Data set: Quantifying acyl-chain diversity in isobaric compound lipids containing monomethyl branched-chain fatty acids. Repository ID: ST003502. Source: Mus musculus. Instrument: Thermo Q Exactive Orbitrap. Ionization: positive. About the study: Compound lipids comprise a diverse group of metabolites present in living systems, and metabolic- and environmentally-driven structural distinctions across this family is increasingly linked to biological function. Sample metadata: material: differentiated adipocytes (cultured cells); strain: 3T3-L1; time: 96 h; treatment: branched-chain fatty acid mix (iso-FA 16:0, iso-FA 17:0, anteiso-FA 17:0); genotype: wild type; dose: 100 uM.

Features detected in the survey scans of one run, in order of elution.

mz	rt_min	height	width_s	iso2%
893.822	24.45	6.3e5	10	-
870.637	24.45	5.8e5	10	-
201.679	24.45	5.4e5	9	-
879.668	24.45	4.4e5	18	-
1595.407	24.45	3.9e5	4	-
371.315	24.45	2.8e5	11	-
1574.349	24.46	1.6e6	7	64
533.456	24.46	1.5e6	8	-
790.697	24.46	5.2e5	9	-
452.322	24.46	2.6e5	10	-
201.930	24.46	2.5e5	9	-
824.767	24.48	1.4e6	8	-
564.506	24.48	5.1e5	6	-
869.635	24.48	5.0e5	9	-
896.658	24.48	2.6e5	16	-
445.119	24.48	2.5e5	15	-
507.440	24.49	1.2e6	9	-
942.846	24.49	3.5e5	15	-
801.638	24.51	1.0e6	10	-
1548.336	24.51	4.4e5	8	79
851.704	24.51	3.3e5	7	-
825.768	24.52	5.3e5	9	-
929.835	24.52	4.9e5	11	-
391.310	24.52	3.1e5	14	-
481.424	24.52	2.5e5	15	-
391.305	24.52	2.1e5	6	-
900.801	24.53	7.7e5	10	-
537.488	24.53	6.3e5	6	-
915.818	24.53	4.5e5	11	-
573.487	24.53	2.4e5	6	-
863.709	24.55	1.6e6	9	18
759.646	24.55	7.7e5	8	-
438.348	24.56	2.4e5	15	-
913.726	24.58	7.8e5	6	-
1614.380	24.58	5.0e5	8	63
1588.364	24.58	3.7e5	8	-
883.653	24.59	5.4e5	8	-
927.740	24.59	3.3e5	8	-
917.697	24.59	3.2e5	9	-
966.847	24.61	3.4e5	9	-
